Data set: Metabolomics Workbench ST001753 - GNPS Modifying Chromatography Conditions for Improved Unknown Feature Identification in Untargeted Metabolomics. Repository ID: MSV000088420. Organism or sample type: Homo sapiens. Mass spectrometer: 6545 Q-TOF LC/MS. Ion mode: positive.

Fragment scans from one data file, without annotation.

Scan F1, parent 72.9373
m/z	Abundance %
43.0193	2.2
45.0338	11.2
55.9351	93.1
72.9374	100.0

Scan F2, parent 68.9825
m/z	Abundance %
41.0384	100.0
42.0341	12.7
42.2992	11.5
43.9204	11.6
53.9375	13.9

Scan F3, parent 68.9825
m/z	Abundance %
41.0396	96.9
42.0335	100.0

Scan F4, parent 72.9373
m/z	Abundance %
41.0378	4.8
42.0338	3.6
43.0543	6.0
44.9991	2.7
45.0346	24.7
55.0541	2.4
55.8416	2.0
55.9348	79.4
72.9373	100.0

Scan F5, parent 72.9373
m/z	Abundance %
41.0383	7.7
43.0177	2.8
44.0505	4.3
44.9936	12.2
45.0340	8.7
54.9465	1.5
55.0541	7.2
55.9347	48.7
72.9372	100.0

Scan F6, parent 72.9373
m/z	Abundance %
41.0395	2.3
43.0288	2.5
44.0130	1.6
44.0503	2.5
44.9916	1.5
45.0350	13.3
55.9352	67.9
56.1394	1.6
56.4361	1.5
56.9437	6.0
72.9374	100.0

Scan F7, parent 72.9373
m/z	Abundance %
43.0180	3.9
44.0498	3.3
44.9967	1.9
45.0337	15.3
53.0377	1.6
55.9348	38.8
56.9342	1.8
72.9372	100.0

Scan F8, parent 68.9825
m/z	Abundance %
41.0382	100.0
42.0315	44.1
42.2271	48.0
43.0400	33.8

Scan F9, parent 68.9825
m/z	Abundance %
41.0392	100.0
42.0345	64.4
42.0557	3.5
42.3340	16.7

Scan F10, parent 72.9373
m/z	Abundance %
41.0392	9.3
43.0182	2.0
45.0340	23.9
55.9347	78.1
56.9369	1.8
56.9654	2.4
57.0581	2.9
58.0648	3.2
72.9376	100.0

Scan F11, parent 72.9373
m/z	Abundance %
41.0384	5.5
44.0141	11.7
44.0510	3.6
45.0335	5.5
45.0457	5.1
55.9348	92.0
72.9373	100.0

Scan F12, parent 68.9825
m/z	Abundance %
42.0331	100.0

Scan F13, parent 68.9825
m/z	Abundance %
40.9874	15.0
41.0380	23.1
42.0339	100.0
68.9822	2.9

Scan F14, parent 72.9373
m/z	Abundance %
41.0383	2.4
43.0178	3.8
45.0339	18.8
55.9349	62.8
56.0334	1.3
72.9371	100.0

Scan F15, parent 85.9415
m/z	Abundance %
40.9700	9.8
41.0049	29.9
41.0387	69.5
57.0576	13.5
57.9348	100.0
69.0313	42.7
69.0675	15.2

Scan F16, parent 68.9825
m/z	Abundance %
42.0339	100.0

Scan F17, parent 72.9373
m/z	Abundance %
41.0126	1.2
41.0393	8.6
42.0337	2.9
45.0336	14.6
55.4694	1.3
55.9347	48.2
56.9432	1.7
57.7967	1.2
72.9375	100.0

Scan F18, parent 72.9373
m/z	Abundance %
42.0331	1.8
43.0181	9.2
43.0543	2.3
44.0494	2.9
45.0343	11.7
55.9347	69.4
58.0240	6.4
72.9373	100.0

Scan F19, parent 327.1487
m/z	Abundance %
89.0583	15.3
97.1019	11.8
98.9836	30.6
109.0973	10.4
113.9771	33.7
123.9970	17.2
127.9916	18.2
141.9710	61.1
147.9955	15.5
155.9854	66.4
170.0018	100.0
171.0019	13.6
174.9902	9.2
184.0186	18.4
198.0297	21.1
212.0475	31.6
226.0615	10.0
254.8612	9.4

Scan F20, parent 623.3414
m/z	Abundance %
115.9582	5.6
157.0831	6.8
255.2094	100.0
256.2110	8.1
273.2223	38.7
285.2589	5.2
287.2342	3.9
315.2213	4.2
411.2852	12.8
429.2953	14.6
430.3102	7.9
431.2408	9.4
446.2894	6.0
447.3114	17.0
448.3134	12.4
449.2509	84.3
450.2535	5.6
623.3416	25.5

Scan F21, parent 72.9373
m/z	Abundance %
41.0382	5.1
43.0171	5.1
44.0137	7.3
44.9961	6.5
45.0336	16.7
45.0523	2.8
55.9348	88.5
72.9372	100.0

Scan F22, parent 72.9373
m/z	Abundance %
41.0382	3.0
44.0507	6.3
44.9967	8.1
45.0340	10.1
55.9350	59.6
57.0450	2.6
72.9371	100.0

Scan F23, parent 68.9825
m/z	Abundance %
41.0020	18.4
41.0385	100.0
41.0622	2.6
52.9390	15.5

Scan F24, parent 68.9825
m/z	Abundance %
41.0394	100.0
41.0667	2.6
42.0341	78.7

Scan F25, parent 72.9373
m/z	Abundance %
41.0398	5.6
44.0133	2.8
44.0494	5.1
44.9974	5.4
45.0338	26.0
55.9347	100.0
72.9369	95.9

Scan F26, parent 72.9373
m/z	Abundance %
41.0366	4.0
43.0174	5.8
44.9972	3.8
45.0340	26.6
55.9347	79.6
57.0576	3.3
72.9374	100.0

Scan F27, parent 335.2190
m/z	Abundance %
81.0691	19.5
91.0525	9.8
100.1103	15.0
121.0989	25.2
131.0887	8.6
166.1241	11.3
177.1263	9.2
229.1526	21.7
240.8867	14.4
259.8822	17.9
261.1274	9.4
265.2499	8.8
283.1013	12.4
286.0034	12.8
291.2110	20.5
292.2185	13.6
317.2406	9.1
335.2154	100.0

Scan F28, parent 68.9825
m/z	Abundance %
41.0393	100.0
41.4309	4.0
42.0334	70.1

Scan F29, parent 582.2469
m/z	Abundance %
118.0838	5.5
209.0923	4.0
271.1036	9.2
288.1479	4.6
297.1218	43.9
301.1504	5.6
401.9198	4.4
417.1695	3.2
466.2321	5.1
505.2115	4.6
509.2143	7.1
523.2313	4.7
534.9680	6.1
538.2552	11.7
546.7875	4.8
550.7723	4.7
554.2150	3.7
582.2444	100.0

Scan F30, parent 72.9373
m/z	Abundance %
41.0388	5.4
43.0187	7.3
43.0358	3.0
44.0498	5.6
45.0337	10.3
47.0292	2.1
55.9346	58.7
72.9373	100.0

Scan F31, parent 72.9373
m/z	Abundance %
43.0180	6.3
44.0497	6.9
44.9920	8.3
45.0342	19.2
55.0534	2.5
55.9349	87.4
72.9374	100.0

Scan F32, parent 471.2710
m/z	Abundance %
203.0996	2.1
208.0707	2.1
220.9355	3.2
233.0759	3.1
233.1460	1.7
275.1241	4.1
276.1316	60.1
277.1313	10.4
279.0627	3.0
315.0319	2.6
342.9144	1.9
380.8562	3.1
381.8821	2.8
403.1547	2.3
411.0898	2.8
434.7898	1.8
453.8261	2.0
471.2689	100.0

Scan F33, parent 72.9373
m/z	Abundance %
42.0341	7.0
44.0501	6.2
44.9925	2.3
45.0333	12.1
55.9348	63.2
57.3820	1.6
65.5377	1.6
72.9372	100.0

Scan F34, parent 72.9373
m/z	Abundance %
43.0184	2.3
44.0496	11.1
44.9974	4.1
45.0335	14.5
55.7098	2.5
55.9347	100.0
72.9373	74.1

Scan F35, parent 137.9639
m/z	Abundance %
42.0432	9.1
49.9454	40.4
55.9339	10.2
68.0461	16.4
77.9438	77.7
81.9354	78.2
81.9481	100.0
82.0221	4.8
82.0703	2.7
96.9375	8.2
109.0525	27.6

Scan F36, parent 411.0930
m/z	Abundance %
74.0959	9.3
107.0592	11.2
123.1122	4.3
205.1951	3.0
207.1384	7.7
229.0104	5.5
240.1831	8.3
243.1736	6.7
261.1796	10.0
269.1485	2.0
347.8247	3.9
351.8642	2.2
357.2804	14.6
365.2469	2.1
369.1741	3.5
379.1447	3.9
393.8041	7.3
411.0902	100.0

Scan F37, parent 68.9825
m/z	Abundance %
42.0338	100.0

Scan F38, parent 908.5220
m/z	Abundance %
183.0980	12.3
201.1107	18.2
273.1699	48.3
401.2137	30.9
473.2740	50.6
522.5185	8.5
595.1076	7.8
601.3149	23.7
673.3790	22.0
674.3851	8.7
801.4254	31.3
802.4306	9.4
873.1370	18.7
873.4780	100.0
874.4857	23.5
876.0246	9.4
877.7648	14.9
908.5174	58.9

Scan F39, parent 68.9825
m/z	Abundance %
41.0391	100.0
42.0339	60.5

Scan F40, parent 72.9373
m/z	Abundance %
44.0508	13.1
45.0337	10.5
55.9347	89.8
72.9371	100.0

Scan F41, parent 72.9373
m/z	Abundance %
42.0335	2.8
43.0377	5.1
44.0501	8.9
44.9969	17.7
45.0159	8.1
45.0558	6.2
53.0392	2.6
55.9348	100.0
72.9372	93.6

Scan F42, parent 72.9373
m/z	Abundance %
41.0120	2.1
42.0355	5.0
42.9985	2.7
44.0497	3.4
44.9970	4.2
45.0155	6.4
45.0342	17.1
55.9346	64.7
58.0281	4.4
70.0643	3.0
72.9372	100.0

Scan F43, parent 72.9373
m/z	Abundance %
41.0392	3.6
44.0500	11.2
45.0156	4.9
45.0331	3.2
45.9745	1.1
53.0396	4.3
55.9346	50.9
56.1036	1.1
56.3608	1.1
72.9372	100.0

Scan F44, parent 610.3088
m/z	Abundance %
86.0952	2.2
104.1067	42.0
221.0823	2.7
355.0663	5.8
356.0699	2.4
461.2056	2.9
483.2437	15.3
542.3188	100.0
543.3196	16.9

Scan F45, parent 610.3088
m/z	Abundance %
86.0966	4.6
104.1068	37.7
221.0827	3.5
262.0775	2.4
355.0704	3.0
461.2012	5.9
483.2453	18.8
542.3192	100.0
543.3246	16.7
564.2957	2.0

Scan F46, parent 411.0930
m/z	Abundance %
87.9833	3.1
99.0800	6.7
115.0377	7.3
167.1666	3.0
182.0658	2.5
237.0298	6.1
261.1841	4.4
271.1963	1.8
294.8564	1.7
321.2382	1.8
343.2159	2.8
343.2608	3.5
347.2150	2.9
367.2486	10.4
369.9470	3.5
393.1680	3.1
393.9730	1.7
411.0921	100.0

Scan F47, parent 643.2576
m/z	Abundance %
59.0723	6.4
64.9788	8.6
86.0982	10.8
104.1051	9.7
184.0726	12.1
282.9904	21.8
295.0251	7.3
311.0169	5.5
312.0267	13.9
357.0256	13.9
404.0884	11.2
461.1550	5.6
493.7876	9.3
507.2601	21.6
541.2307	11.9
597.2487	8.3
625.7081	7.7
643.2539	100.0

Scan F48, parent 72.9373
m/z	Abundance %
42.0351	7.0
43.0185	11.9
43.0355	3.9
44.0502	7.1
44.9943	1.3
45.0341	14.3
55.9343	61.5
56.9802	1.9
57.0328	2.9
72.9371	100.0

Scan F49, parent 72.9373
m/z	Abundance %
43.0181	12.2
44.9898	2.0
45.0350	6.4
55.0540	6.1
55.9348	80.7
56.5780	1.8
58.0420	2.7
72.9373	100.0

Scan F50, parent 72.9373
m/z	Abundance %
41.0397	6.9
43.0013	2.2
43.0173	5.7
43.0360	8.1
44.9987	2.5
45.0152	5.3
45.0341	15.1
55.9346	88.4
56.9658	4.6
72.9371	100.0

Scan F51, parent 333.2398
m/z	Abundance %
69.0708	24.7
85.0998	35.4
89.0582	20.7
123.1161	16.2
164.8736	26.8
173.0936	14.8
182.9782	50.7
187.1437	30.2
207.0176	24.9
209.8613	18.2
216.8278	17.1
217.1531	16.9
224.8942	24.2
231.0014	26.6
250.1731	23.9
256.9899	28.2
291.2177	16.8
333.2397	100.0

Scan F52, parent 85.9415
m/z	Abundance %
40.9687	6.9
41.0396	30.0
43.0538	29.9
44.0135	100.0
44.0419	2.8
53.9394	14.2
56.9340	45.6
57.9347	46.0
57.9411	38.3
68.9962	11.7
71.0718	56.9

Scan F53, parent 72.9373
m/z	Abundance %
42.0332	2.5
43.0207	3.6
44.0136	3.8
45.0155	9.5
45.0338	12.8
55.0173	3.7
55.9344	77.8
72.9372	100.0

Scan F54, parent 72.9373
m/z	Abundance %
41.0134	1.9
41.0388	5.0
43.0187	5.2
43.0545	3.1
44.0499	7.1
45.0342	17.9
45.0526	3.5
55.9350	87.3
72.9373	100.0

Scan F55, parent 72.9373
m/z	Abundance %
43.0352	2.0
45.0332	12.0
55.9347	79.8
72.9372	100.0

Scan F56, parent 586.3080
m/z	Abundance %
60.0808	2.2
86.0970	3.5
104.1067	35.1
437.2014	3.9
459.2467	26.8
460.2444	3.5
518.3204	100.0
519.3226	12.0

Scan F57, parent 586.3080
m/z	Abundance %
86.0947	2.1
104.1073	35.3
437.2032	4.8
459.2473	21.2
460.2545	4.6
518.3201	100.0
519.3218	13.5

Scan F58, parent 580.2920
m/z	Abundance %
86.0962	2.2
104.1073	100.0
162.9462	3.3
164.1246	2.6
266.9912	3.0
281.0099	2.1
310.1022	2.2
431.1860	5.4
475.2134	3.3
478.2583	6.4
493.2227	9.6
534.2860	9.6
549.2494	4.8
580.2905	62.4

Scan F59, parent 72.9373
m/z	Abundance %
41.0139	2.5
41.0387	12.7
42.9998	9.5
43.0158	1.5
45.0159	4.2
45.0338	8.9
55.9349	55.2
56.9633	1.3
70.0664	2.4
72.9372	100.0

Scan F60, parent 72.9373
m/z	Abundance %
42.9992	5.8
44.0497	15.2
44.9959	6.3
45.0324	7.0
55.9348	100.0
72.9372	82.6

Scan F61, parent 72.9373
m/z	Abundance %
41.0264	7.6
41.0378	4.4
43.0541	7.8
45.0341	16.4
55.9348	100.0
57.0340	10.0
57.0585	9.0
72.9373	94.7

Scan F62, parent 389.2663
m/z	Abundance %
67.0544	7.9
73.0465	6.6
149.0434	11.6
207.0302	20.6
208.0362	9.4
223.0610	15.5
229.1611	5.8
266.9986	7.9
267.9953	6.1
281.0529	15.4
283.0581	5.3
303.0590	5.5
343.1913	5.4
344.8010	8.7
344.8876	7.6
345.2585	6.3
356.0666	6.2
389.2640	100.0

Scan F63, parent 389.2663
m/z	Abundance %
47.0719	4.9
73.0465	4.8
85.1014	6.4
111.1134	6.5
149.0442	27.1
163.1447	6.2
177.0901	3.6
207.0295	18.6
223.0641	16.8
224.0654	14.9
255.2027	5.0
277.8068	7.2
281.0500	35.8
282.0528	5.1
287.1805	4.9
345.2657	9.1
357.8705	5.7
389.2649	100.0

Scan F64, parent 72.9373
m/z	Abundance %
41.0258	5.4
41.0383	2.5
42.9999	3.5
43.0333	1.8
45.0334	10.3
55.9348	81.5
72.9372	100.0

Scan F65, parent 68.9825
m/z	Abundance %
54.9380	100.0
68.9838	19.0

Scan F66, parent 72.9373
m/z	Abundance %
43.0181	5.7
44.9973	7.7
45.0345	35.3
55.9351	81.1
58.0394	2.4
72.9372	100.0

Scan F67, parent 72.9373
m/z	Abundance %
43.0002	3.0
44.0507	5.5
45.0342	17.5
55.9347	60.1
57.0578	2.5
72.9373	100.0

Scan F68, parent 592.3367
m/z	Abundance %
57.0527	5.7
86.0966	2.9
104.1073	100.0
105.1095	19.5
121.0645	9.6
146.9794	4.1
281.0464	5.5
298.8180	3.6
311.2015	3.0
355.0684	3.7
372.7130	9.6
409.2613	5.2
492.7548	3.9
506.3570	3.3
507.2396	3.5
524.2582	3.5
533.2587	61.0
592.3365	43.4

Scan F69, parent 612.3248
m/z	Abundance %
86.0960	3.0
89.0585	2.2
104.1065	34.9
105.1099	2.1
262.0757	3.9
463.2204	6.0
485.2612	17.8
544.3363	100.0
545.3361	12.6
612.3164	3.4

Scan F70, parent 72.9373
m/z	Abundance %
41.0376	3.2
43.0194	2.9
44.9967	4.7
45.0346	22.7
55.9346	80.8
72.9373	100.0

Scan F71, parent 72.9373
m/z	Abundance %
41.0134	3.5
42.9998	8.5
45.0170	3.0
45.0338	14.3
55.9347	72.2
70.0650	8.8
72.9373	100.0

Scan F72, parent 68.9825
m/z	Abundance %
41.0038	100.0
41.0390	48.6
42.0329	11.4
52.9396	35.2
56.9634	14.1

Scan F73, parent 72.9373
m/z	Abundance %
42.0341	8.9
42.9674	4.5
44.0495	11.7
45.0342	17.3
55.9346	100.0
72.9374	98.2

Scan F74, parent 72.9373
m/z	Abundance %
43.0171	3.5
43.0552	6.9
44.0507	18.5
45.0342	8.4
45.0525	4.9
55.9345	100.0
72.9369	78.3
